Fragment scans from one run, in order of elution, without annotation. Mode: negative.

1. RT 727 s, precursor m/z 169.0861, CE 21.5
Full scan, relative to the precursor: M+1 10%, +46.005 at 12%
m/z 55.9347 ... 24 | 69.0331 ... 37 | 71.0488 ... 71 | 74.0072 ... 33 | 83.0490 ... 47 | 97.0645 ... 66 | 97.9987 ... 28 | 125.0595 ... 81 | 125.0959 ... 1000 | 169.0861 ... 344

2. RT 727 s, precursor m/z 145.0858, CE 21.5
m/z 70.0948 ... 72 | 83.0487 ... 38 | 99.0802 ... 26 | 99.9243 ... 43 | 100.9322 ... 449 | 101.0593 ... 45 | 101.9323 ... 48 | 115.9194 ... 1000 | 116.9196 ... 123 | 145.0856 ... 52

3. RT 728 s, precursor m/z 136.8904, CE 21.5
m/z 93.0331 ... 244 | 105.0178 ... 26 | 119.8492 ... 24 | 136.8905 ... 1000

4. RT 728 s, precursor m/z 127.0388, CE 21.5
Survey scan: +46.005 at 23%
m/z 71.0834 ... 812 | 71.0882 ... 616 | 71.0914 ... 398 | 83.0487 ... 1000 | 99.0068 ... 264 | 127.0384 ... 619

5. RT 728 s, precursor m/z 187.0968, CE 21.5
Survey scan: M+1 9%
m/z 59.0123 ... 14 | 125.0959 ... 500 | 126.0994 ... 29 | 142.8967 ... 36 | 143.0705 ... 17 | 143.8976 ... 44 | 158.8923 ... 57 | 159.8926 ... 60 | 169.0868 ... 15 | 187.0969 ... 1000

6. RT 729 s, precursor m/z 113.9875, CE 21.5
m/z 68.9943 ... 1000 | 69.9976 ... 906 | 97.9299 ... 246 | 113.9878 ... 140

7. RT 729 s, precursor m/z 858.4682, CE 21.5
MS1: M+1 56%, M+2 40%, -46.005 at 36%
m/z 70.0853 ... 156 | 100.9322 ... 293 | 115.9194 ... 750 | 116.9269 ... 26 | 144.9223 ... 1000 | 144.9585 ... 134

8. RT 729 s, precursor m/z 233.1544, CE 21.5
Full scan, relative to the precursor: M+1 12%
m/z 79.0315 ... 11 | 83.0484 ... 12 | 120.1249 ... 12 | 182.0167 ... 11 | 188.9411 ... 27 | 200.9383 ... 15 | 219.2483 ... 24 | 233.1541 ... 1000

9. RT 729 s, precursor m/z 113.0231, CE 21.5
m/z 68.9943 ... 1000

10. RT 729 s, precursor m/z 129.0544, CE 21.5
m/z 85.0282 ... 1000 | 99.9244 ... 875 | 101.0224 ... 336 | 129.0548 ... 262

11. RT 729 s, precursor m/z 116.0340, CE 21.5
m/z 99.9243 ... 1000 | 100.9246 ... 38

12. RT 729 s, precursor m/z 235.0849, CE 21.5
m/z 71.0571 ... 755 | 71.0614 ... 427 | 90.9320 ... 546 | 102.9321 ... 253 | 106.9270 ... 310 | 128.9840 ... 455 | 145.0158 ... 1000 | 146.9588 ... 718 | 160.8910 ... 264 | 202.9400 ... 519

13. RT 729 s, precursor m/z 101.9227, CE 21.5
m/z 99.9244 ... 1000 | 101.9226 ... 655

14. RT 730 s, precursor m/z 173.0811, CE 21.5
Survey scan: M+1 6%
m/z 59.0123 ... 46 | 97.9298 ... 25 | 99.9243 ... 93 | 111.0802 ... 594 | 115.9197 ... 95 | 116.9270 ... 110 | 129.0544 ... 30 | 129.0907 ... 85 | 129.9350 ... 34 | 173.0811 ... 1000

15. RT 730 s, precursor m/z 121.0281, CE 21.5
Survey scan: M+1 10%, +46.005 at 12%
m/z 54.9794 ... 18 | 94.0285 ... 59 | 121.0282 ... 1000

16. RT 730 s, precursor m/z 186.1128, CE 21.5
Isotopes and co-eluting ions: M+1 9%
m/z 125.0958 ... 643 | 142.0944 ... 46 | 142.8970 ... 51 | 143.0699 ... 26 | 158.8920 ... 104 | 169.0866 ... 42 | 186.1127 ... 1000

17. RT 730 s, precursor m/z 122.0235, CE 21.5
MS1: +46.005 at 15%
m/z 60.0883 ... 47 | 94.0285 ... 430 | 122.0235 ... 1000

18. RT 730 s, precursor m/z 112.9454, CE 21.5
m/z 68.9942 ... 1000

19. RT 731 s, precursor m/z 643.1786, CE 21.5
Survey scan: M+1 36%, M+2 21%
m/z 100.9323 ... 165 | 115.9194 ... 453 | 152.9952 ... 57 | 158.9745 ... 1000 | 227.2016 ... 132 | 279.2320 ... 57 | 363.1951 ... 144 | 415.2180 ... 46 | 539.2842 ... 39 | 641.3259 ... 46

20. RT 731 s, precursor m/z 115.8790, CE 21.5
m/z 70.0385 ... 147 | 99.9244 ... 1000 | 115.8811 ... 52

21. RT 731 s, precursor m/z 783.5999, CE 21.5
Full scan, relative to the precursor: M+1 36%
m/z 71.0832 ... 62 | 71.0886 ... 148 | 71.0920 ... 91 | 111.0803 ... 267 | 173.0809 ... 75 | 255.2325 ... 61 | 315.2531 ... 98 | 485.3494 ... 198 | 545.3687 ... 114 | 783.6024 ... 1000

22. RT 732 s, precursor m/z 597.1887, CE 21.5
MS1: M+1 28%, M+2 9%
m/z 68.9945 ... 29 | 100.9322 ... 161 | 112.9843 ... 151 | 115.9194 ... 473 | 118.1512 ... 24 | 158.9745 ... 1000 | 574.3502 ... 28 | 578.8332 ... 29

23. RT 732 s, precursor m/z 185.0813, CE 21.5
m/z 57.0497 ... 46 | 71.0984 ... 53 | 123.0804 ... 83 | 125.0957 ... 154 | 140.8985 ... 504 | 141.0910 ... 1000 | 156.8938 ... 630 | 185.0813 ... 622

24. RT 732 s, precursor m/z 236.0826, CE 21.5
m/z 91.9299 ... 323 | 103.9186 ... 174 | 145.9294 ... 132 | 174.0089 ... 343 | 176.0246 ... 833 | 178.0405 ... 1000 | 190.9279 ... 171 | 203.9410 ... 246 | 204.9400 ... 184 | 236.0836 ... 206

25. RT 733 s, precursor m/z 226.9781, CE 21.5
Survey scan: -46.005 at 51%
m/z 68.9941 ... 46 | 71.0858 ... 133 | 71.0903 ... 72 | 71.0935 ... 76 | 75.0116 ... 42 | 112.9842 ... 1000 | 147.9963 ... 37 | 149.0334 ... 37 | 183.1369 ... 43 | 209.1191 ... 42

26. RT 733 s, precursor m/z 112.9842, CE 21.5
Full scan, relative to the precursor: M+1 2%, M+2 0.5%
m/z 68.9942 ... 1000 | 112.9842 ... 94

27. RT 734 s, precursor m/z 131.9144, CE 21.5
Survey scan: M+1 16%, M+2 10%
m/z 99.9243 ... 78 | 100.9321 ... 67 | 115.9194 ... 1000

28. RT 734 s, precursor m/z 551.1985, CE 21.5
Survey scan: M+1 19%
m/z 68.9943 ... 99 | 101.8752 ... 22 | 112.9843 ... 1000 | 160.0460 ... 21 | 236.1056 ... 23

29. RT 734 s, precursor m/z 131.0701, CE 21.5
m/z 85.0642 ... 150 | 87.0436 ... 351 | 99.9244 ... 359 | 113.0231 ... 68 | 113.9249 ... 1000 | 131.0701 ... 311

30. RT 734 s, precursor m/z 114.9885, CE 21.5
m/z 68.9942 ... 210 | 71.0489 ... 22 | 97.9301 ... 108 | 99.9244 ... 1000 | 114.9882 ... 22

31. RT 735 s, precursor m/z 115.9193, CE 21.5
m/z 99.9244 ... 112 | 115.9194 ... 1000

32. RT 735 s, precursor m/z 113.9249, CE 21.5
m/z 57.0331 ... 12 | 59.0487 ... 21 | 68.9942 ... 538 | 69.8985 ... 114 | 69.9976 ... 518 | 97.9298 ... 111 | 113.9249 ... 1000

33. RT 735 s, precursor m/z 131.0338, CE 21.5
m/z 64.9726 ... 44 | 77.9792 ... 47 | 85.0645 ... 159 | 87.0435 ... 471 | 98.9380 ... 61 | 99.9244 ... 349 | 113.0232 ... 54 | 113.9249 ... 1000 | 131.0337 ... 220

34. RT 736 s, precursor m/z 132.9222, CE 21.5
m/z 100.9321 ... 85 | 115.9194 ... 1000 | 116.9195 ... 41 | 132.9222 ... 175

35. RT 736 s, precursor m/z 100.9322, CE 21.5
m/z 99.9243 ... 305 | 100.9246 ... 273 | 100.9321 ... 1000 | 101.0225 ... 5

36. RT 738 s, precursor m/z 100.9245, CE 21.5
m/z 99.9243 ... 364 | 100.8991 ... 5 | 100.9246 ... 335 | 100.9322 ... 1000 | 101.0227 ... 7

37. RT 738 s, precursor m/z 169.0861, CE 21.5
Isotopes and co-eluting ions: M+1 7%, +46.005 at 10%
m/z 71.0487 ... 85 | 96.1187 ... 28 | 97.0643 ... 49 | 125.0595 ... 108 | 125.0959 ... 1000 | 169.0862 ... 433

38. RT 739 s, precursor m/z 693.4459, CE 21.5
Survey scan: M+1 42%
m/z 78.9575 ... 323 | 152.9948 ... 635 | 227.2013 ... 648 | 255.2335 ... 344 | 277.2172 ... 864 | 279.2328 ... 937 | 413.2096 ... 709 | 415.2255 ... 1000 | 431.2223 ... 315 | 433.2371 ... 351

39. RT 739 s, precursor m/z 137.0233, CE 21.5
m/z 70.9086 ... 150 | 70.9128 ... 314 | 77.0606 ... 87 | 93.0331 ... 683 | 137.0232 ... 1000

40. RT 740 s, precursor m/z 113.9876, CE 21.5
m/z 59.0486 ... 23 | 68.9943 ... 1000 | 69.9976 ... 895 | 97.9298 ... 201 | 113.9874 ... 181

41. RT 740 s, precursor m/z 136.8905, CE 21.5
m/z 52.0247 ... 19 | 85.9949 ... 20 | 93.0331 ... 184 | 94.0282 ... 27 | 136.8905 ... 1000

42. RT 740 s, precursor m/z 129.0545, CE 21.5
m/z 62.0221 ... 142 | 70.9766 ... 236 | 70.9809 ... 573 | 85.0280 ... 1000 | 97.9212 ... 153 | 97.9314 ... 139 | 99.9242 ... 767 | 101.0231 ... 332 | 129.0543 ... 504

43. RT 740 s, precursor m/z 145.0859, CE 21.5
m/z 83.0487 ... 35 | 99.0802 ... 23 | 99.9243 ... 46 | 100.9322 ... 352 | 101.0593 ... 30 | 101.9323 ... 40 | 115.9194 ... 1000 | 116.9195 ... 108 | 116.9273 ... 45 | 145.0858 ... 23

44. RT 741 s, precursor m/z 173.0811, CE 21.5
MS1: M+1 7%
m/z 59.0122 ... 47 | 99.9244 ... 144 | 100.9323 ... 27 | 111.0801 ... 603 | 115.9196 ... 141 | 116.9273 ... 178 | 127.1117 ... 35 | 129.8780 ... 152 | 129.9344 ... 30 | 173.0810 ... 1000

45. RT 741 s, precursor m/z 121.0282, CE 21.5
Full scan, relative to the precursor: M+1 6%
m/z 87.9595 ... 21 | 91.0305 ... 17 | 94.0283 ... 63 | 121.0282 ... 1000

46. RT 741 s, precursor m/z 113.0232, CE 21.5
m/z 68.9942 ... 1000

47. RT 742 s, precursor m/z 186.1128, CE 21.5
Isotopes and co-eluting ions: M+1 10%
m/z 116.9262 ... 23 | 125.0959 ... 663 | 139.8882 ... 49 | 141.9039 ... 21 | 142.8970 ... 83 | 158.8921 ... 176 | 186.1127 ... 1000

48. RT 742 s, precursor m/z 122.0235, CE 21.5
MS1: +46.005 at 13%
m/z 70.9383 ... 134 | 70.9425 ... 105 | 94.0283 ... 399 | 95.0124 ... 45 | 122.0234 ... 1000

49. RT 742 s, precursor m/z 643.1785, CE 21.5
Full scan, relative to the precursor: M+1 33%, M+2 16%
m/z 100.9321 ... 195 | 115.9194 ... 583 | 152.9952 ... 44 | 158.9744 ... 1000 | 165.0911 ... 62 | 209.0815 ... 79 | 227.2012 ... 96 | 363.1927 ... 55 | 451.3796 ... 263 | 479.3759 ... 64

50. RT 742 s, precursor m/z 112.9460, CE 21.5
m/z 68.9942 ... 1000

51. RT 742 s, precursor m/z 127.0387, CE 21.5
m/z 54.0069 ... 255 | 83.0487 ... 1000 | 127.0390 ... 495

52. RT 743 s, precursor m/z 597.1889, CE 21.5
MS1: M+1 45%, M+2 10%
m/z 69.0568 ... 33 | 89.9060 ... 30 | 100.9324 ... 151 | 112.9842 ... 144 | 115.9195 ... 380 | 158.9745 ... 1000 | 262.2007 ... 35 | 535.7300 ... 40 | 559.8171 ... 42

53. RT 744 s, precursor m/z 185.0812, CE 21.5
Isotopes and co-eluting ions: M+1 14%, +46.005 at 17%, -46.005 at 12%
m/z 101.9913 ... 68 | 123.0802 ... 95 | 125.0958 ... 298 | 127.8884 ... 66 | 140.8988 ... 531 | 141.0909 ... 1000 | 141.9039 ... 60 | 156.8938 ... 705 | 167.0703 ... 86 | 185.0812 ... 623

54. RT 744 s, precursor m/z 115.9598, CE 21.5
m/z 70.3156 ... 121 | 99.9243 ... 1000

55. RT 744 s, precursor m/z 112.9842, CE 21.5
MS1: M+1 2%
m/z 68.9942 ... 1000 | 112.9842 ... 90

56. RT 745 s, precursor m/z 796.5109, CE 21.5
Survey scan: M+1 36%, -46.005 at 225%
m/z 112.9846 ... 49 | 116.0935 ... 35 | 241.0106 ... 43 | 253.2184 ... 70 | 277.2184 ... 108 | 278.2200 ... 44 | 279.2329 ... 921 | 281.2466 ... 52 | 764.4867 ... 44 | 796.5109 ... 1000

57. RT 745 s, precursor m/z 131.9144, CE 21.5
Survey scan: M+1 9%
m/z 70.0619 ... 70 | 99.9244 ... 62 | 100.9321 ... 56 | 115.9194 ... 1000

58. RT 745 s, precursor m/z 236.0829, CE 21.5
m/z 70.9073 ... 217 | 70.9115 ... 311 | 91.9299 ... 165 | 103.9189 ... 210 | 174.0089 ... 213 | 176.0243 ... 577 | 178.0399 ... 1000 | 194.0940 ... 91 | 203.9406 ... 168 | 236.0832 ... 223

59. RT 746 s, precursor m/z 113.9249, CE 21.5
m/z 59.0487 ... 24 | 68.9942 ... 944 | 69.8957 ... 25 | 69.8998 ... 147 | 69.9976 ... 748 | 97.9298 ... 142 | 113.9249 ... 1000

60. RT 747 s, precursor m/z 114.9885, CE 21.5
m/z 68.9942 ... 525 | 71.0490 ... 40 | 71.0851 ... 96 | 71.0899 ... 74 | 71.0932 ... 51 | 97.9299 ... 100 | 99.9243 ... 1000 | 114.9884 ... 67

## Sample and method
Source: Solanum lycopersicum
Acquired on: Thermo Q Exactive Plus Orbitrap
Sample: material: roots; extract: isopropanol/chloroform/methanol lipid extraction; strain: Moneymaker; treatment: control (no waterlogging); method: C30 reversed phase, negative mode; chromatography: Reversed phase; Thermo Accucore C30 (150 x 2.1mm,2.6um)
Data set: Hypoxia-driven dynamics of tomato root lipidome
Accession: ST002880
